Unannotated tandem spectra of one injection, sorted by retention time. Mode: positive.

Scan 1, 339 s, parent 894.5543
- 74.097|768
- 147.186|143
- 183.162|999
- 184.166|36
- 185.159|312
- 292.229|72
- 294.225|56
- 401.294|167
- 403.291|240
- 405.289|47

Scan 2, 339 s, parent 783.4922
- 59.050|75
- 74.097|999
- 147.186|154
- 183.162|979
- 185.159|137
- 292.228|48
- 294.226|40
- 303.322|34
- 401.293|98
- 403.290|76

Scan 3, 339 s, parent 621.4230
- 74.097|999
- 147.186|104
- 183.162|542
- 185.159|136

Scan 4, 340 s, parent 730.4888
- 74.097|999
- 147.186|144
- 183.162|901
- 185.159|175
- 292.228|51

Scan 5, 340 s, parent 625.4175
- 74.097|999
- 147.186|90
- 183.162|244
- 185.159|362

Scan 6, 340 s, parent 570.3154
- 74.097|682
- 89.060|189
- 96.079|137
- 132.055|999
- 133.086|83
- 134.052|268
- 183.162|97
- 185.159|33
- 205.145|106
- 241.120|52

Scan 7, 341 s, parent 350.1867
- 74.097|999
- 96.079|161
- 132.055|734
- 217.932|109

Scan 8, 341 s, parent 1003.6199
- 74.097|615
- 95.931|32
- 147.186|152
- 183.162|999
- 185.159|280
- 292.229|70
- 294.225|47
- 401.294|244
- 403.290|270
- 405.287|43
- 439.132|34

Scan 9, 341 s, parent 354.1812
- 74.097|999
- 96.079|198
- 97.904|55
- 121.989|53
- 132.055|251
- 134.052|490
- 220.037|54
- 230.217|59
- 245.144|60

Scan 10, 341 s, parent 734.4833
- 74.097|999
- 147.186|130
- 183.162|474
- 184.166|32
- 185.159|485
- 294.226|31

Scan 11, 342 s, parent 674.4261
- 59.050|77
- 74.097|999
- 101.060|33
- 147.186|115
- 183.162|817
- 185.159|170
- 403.292|40
- 497.922|30

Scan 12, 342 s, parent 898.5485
- 74.097|999
- 75.100|40
- 125.081|37
- 147.185|143
- 183.162|720
- 184.166|60
- 185.159|691
- 189.911|36
- 194.092|40
- 220.118|64
- 220.143|58
- 297.877|37
- 403.292|165
- 405.289|224
- 543.266|36

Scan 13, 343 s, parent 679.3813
- 59.050|142
- 74.097|584
- 96.079|80
- 117.091|31
- 132.055|999
- 134.052|193
- 147.185|45
- 183.163|207
- 185.159|62
- 205.145|160
- 207.141|32
- 241.121|149
- 243.117|55
- 303.330|35
- 350.185|90
- 352.183|55

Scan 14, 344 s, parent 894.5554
- 74.097|815
- 147.186|154
- 183.162|999
- 185.160|343
- 292.228|65
- 294.225|50
- 303.320|35
- 401.292|126
- 403.292|237
- 405.289|39

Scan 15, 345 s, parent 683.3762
- 53.015|51
- 59.050|79
- 74.097|999
- 96.079|173
- 132.055|938
- 134.052|856
- 147.185|71
- 183.162|170
- 185.160|149
- 205.144|148
- 207.142|173
- 243.118|113
- 245.114|78
- 303.326|166
- 352.184|71
- 354.184|86

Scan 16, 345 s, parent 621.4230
- 74.097|999
- 147.186|100
- 183.162|510
- 185.159|124

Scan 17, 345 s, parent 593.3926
- 74.097|999
- 119.020|58
- 131.103|57
- 147.184|63
- 183.162|437
- 185.158|104
- 303.315|118
- 303.348|103

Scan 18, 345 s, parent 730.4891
- 74.097|999
- 147.186|127
- 183.162|865
- 185.159|173
- 292.228|41

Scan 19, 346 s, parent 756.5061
- 57.070|114
- 74.097|999
- 78.018|67
- 133.101|82
- 181.945|62
- 452.967|60
- 686.043|62

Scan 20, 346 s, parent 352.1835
- 74.097|999
- 96.079|160
- 132.055|429
- 134.052|187
- 303.315|49

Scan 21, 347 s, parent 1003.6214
- 74.097|724
- 147.185|161
- 183.162|999
- 185.159|357
- 219.928|161
- 292.226|96
- 355.305|62
- 401.295|286
- 403.291|262
- 535.682|72
- 687.664|58
- 866.788|72

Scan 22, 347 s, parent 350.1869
- 74.097|999
- 96.079|188
- 132.055|767

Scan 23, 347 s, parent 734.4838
- 74.097|999
- 147.186|117
- 183.162|578
- 185.159|519

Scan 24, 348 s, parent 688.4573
- 57.071|127
- 59.050|47
- 74.097|999
- 105.070|49
- 133.101|139
- 303.325|68

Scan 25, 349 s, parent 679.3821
- 59.050|92
- 74.097|596
- 96.079|86
- 101.060|169
- 132.055|999
- 134.052|190
- 147.186|37
- 183.163|184
- 185.159|54
- 205.145|160
- 207.141|38
- 241.121|139
- 243.118|64
- 350.186|73
- 352.185|74

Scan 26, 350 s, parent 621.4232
- 74.097|999
- 147.186|106
- 183.162|580
- 185.159|141

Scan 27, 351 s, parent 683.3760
- 74.097|940
- 96.078|115
- 132.055|999
- 134.052|923
- 147.185|64
- 183.163|211
- 185.160|180
- 205.144|165
- 207.141|155
- 219.211|33
- 241.120|71
- 243.119|164
- 245.115|54
- 261.006|33
- 352.184|71
- 354.180|131

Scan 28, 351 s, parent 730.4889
- 74.097|999
- 147.186|131
- 183.162|813
- 185.159|161
- 292.229|37

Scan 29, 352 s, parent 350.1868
- 74.097|999
- 96.079|182
- 132.055|679
- 303.309|38
- 303.345|41

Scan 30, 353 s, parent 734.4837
- 74.097|999
- 75.100|31
- 147.186|126
- 183.162|468
- 184.166|32
- 185.159|463
- 294.224|37

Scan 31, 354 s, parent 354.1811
- 57.071|59
- 74.097|999
- 96.079|256
- 132.055|303
- 134.052|469
- 197.183|68
- 209.058|62
- 303.309|79
- 303.342|118

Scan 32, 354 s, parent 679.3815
- 74.097|487
- 96.079|83
- 132.055|999
- 134.052|191
- 147.186|50
- 183.163|219
- 185.160|38
- 205.144|187
- 207.142|34
- 217.234|58
- 217.259|115
- 241.121|142
- 243.119|44
- 303.335|43
- 350.186|50
- 352.183|73

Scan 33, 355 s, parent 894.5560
- 74.097|830
- 133.868|30
- 147.186|167
- 183.163|999
- 184.165|36
- 185.159|296
- 219.172|134
- 219.192|31
- 292.229|35
- 294.227|66
- 401.293|122
- 403.292|217

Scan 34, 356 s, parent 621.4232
- 74.097|999
- 147.186|101
- 183.162|541
- 185.159|132

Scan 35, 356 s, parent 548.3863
- 57.071|105
- 74.097|999
- 99.066|34
- 218.222|184
- 343.178|35

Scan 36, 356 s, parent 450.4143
- 57.071|60
- 67.966|50
- 73.006|47
- 74.097|999
- 95.088|49
- 97.933|48
- 102.911|47
- 217.757|136
- 231.035|53
- 303.334|109
- 330.691|46
- 331.883|47

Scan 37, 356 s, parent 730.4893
- 74.097|999
- 147.186|139
- 183.162|919
- 185.159|179
- 292.229|47

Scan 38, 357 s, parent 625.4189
- 59.050|55
- 74.097|999
- 147.186|109
- 183.162|263
- 185.160|379

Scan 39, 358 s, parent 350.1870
- 74.097|999
- 96.079|188
- 132.055|677
- 303.329|44

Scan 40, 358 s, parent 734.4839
- 74.097|999
- 147.186|112
- 183.162|476
- 185.159|476
- 217.779|66
- 294.225|34

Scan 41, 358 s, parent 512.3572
- 74.097|999
- 89.060|107
- 133.086|69
- 147.186|54
- 183.163|263
- 185.160|88
- 303.332|42

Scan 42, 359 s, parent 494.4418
- 57.071|135
- 68.389|54
- 74.097|999
- 303.344|125

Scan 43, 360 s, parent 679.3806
- 59.050|38
- 74.097|531
- 96.079|98
- 132.055|999
- 134.053|174
- 183.163|134
- 185.161|52
- 205.144|113
- 241.121|124
- 243.118|77
- 303.331|132
- 350.187|85
- 352.181|69
- 452.038|35

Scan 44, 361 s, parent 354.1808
- 74.097|999
- 80.948|81
- 82.946|66
- 90.977|81
- 96.079|147
- 132.055|216
- 134.053|375
- 176.193|53
- 222.173|51
- 303.314|118
- 303.348|100

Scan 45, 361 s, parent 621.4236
- 74.097|999
- 147.186|90
- 183.162|503
- 185.159|121

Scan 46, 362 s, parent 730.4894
- 74.097|999
- 147.186|130
- 183.162|866
- 185.159|173
- 292.229|41

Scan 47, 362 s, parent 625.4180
- 57.071|36
- 57.074|33
- 74.097|999
- 80.948|63
- 115.951|30
- 129.987|46
- 143.950|31
- 147.186|65
- 183.162|325
- 185.159|373
- 303.344|48

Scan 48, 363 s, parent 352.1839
- 74.097|999
- 80.948|124
- 90.977|112
- 96.079|169
- 132.055|484
- 134.052|218
- 223.956|50

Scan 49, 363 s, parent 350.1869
- 74.097|999
- 96.079|139
- 132.055|642
- 303.335|63

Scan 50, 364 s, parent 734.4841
- 74.097|999
- 147.186|130
- 183.163|493
- 185.159|460
- 217.761|58
- 217.787|126
- 294.225|47
- 303.335|46

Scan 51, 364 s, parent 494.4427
- 52.074|32
- 55.975|35
- 57.070|102
- 74.097|999
- 116.846|35
- 126.942|40
- 303.338|62

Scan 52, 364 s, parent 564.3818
- 57.071|153
- 74.097|999
- 80.948|58
- 219.876|125
- 303.328|50
- 325.377|39

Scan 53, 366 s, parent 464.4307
- 57.071|117
- 74.097|999
- 89.060|73
- 303.321|85
- 309.181|58
- 392.811|55
- 404.920|58
- 451.155|64

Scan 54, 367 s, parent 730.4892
- 74.097|999
- 147.186|136
- 183.163|849
- 185.159|167
- 292.228|47
- 401.291|34

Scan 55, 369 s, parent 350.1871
- 60.091|32
- 74.097|999
- 96.079|180
- 119.860|31
- 132.055|642
- 223.965|70

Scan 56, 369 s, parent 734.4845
- 68.994|46
- 74.097|999
- 147.186|121
- 183.163|522
- 185.160|487
- 218.924|51
- 244.064|48
- 260.775|49
- 303.341|109
- 431.922|66
- 461.683|57

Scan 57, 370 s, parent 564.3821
- 52.994|40
- 57.071|127
- 74.097|999
- 303.335|61
- 346.166|46
- 532.365|47
- 555.292|43

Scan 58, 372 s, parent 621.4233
- 59.050|37
- 74.097|999
- 147.186|113
- 183.162|490
- 185.161|78

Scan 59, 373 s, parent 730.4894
- 59.050|38
- 74.097|917
- 80.948|66
- 129.987|40
- 147.185|175
- 183.162|999
- 185.159|172
- 216.922|57
- 303.312|88
- 413.404|40
- 712.481|39

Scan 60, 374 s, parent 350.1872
- 65.088|40
- 74.097|999
- 96.079|130
- 132.055|693
- 144.924|43
- 303.316|173

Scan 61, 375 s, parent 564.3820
- 57.071|110
- 58.007|39
- 74.097|999
- 136.124|43
- 200.198|38
- 204.033|45
- 207.150|43
- 217.878|90
- 217.903|184
- 252.938|45
- 303.334|67
- 413.351|38
- 437.774|40

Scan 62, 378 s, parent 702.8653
- 89.060|81
- 90.977|730
- 110.927|71
- 129.987|128
- 158.964|722
- 226.952|999
- 278.009|75
- 303.308|91
- 303.342|102
- 362.728|71
- 366.156|54
- 501.942|67
- 525.647|69

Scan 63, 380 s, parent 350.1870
- 50.010|50
- 74.097|999
- 96.079|207
- 120.042|45
- 132.055|658
- 234.040|45
- 303.342|212

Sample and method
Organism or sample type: Bacillus subtilis
Study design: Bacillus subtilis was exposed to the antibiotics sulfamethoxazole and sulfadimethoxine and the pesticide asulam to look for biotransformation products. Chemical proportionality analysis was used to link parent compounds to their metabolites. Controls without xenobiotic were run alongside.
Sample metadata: treatment: sulfamethoxazole
Data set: ChemProp2-Xenobiotic Metabolism
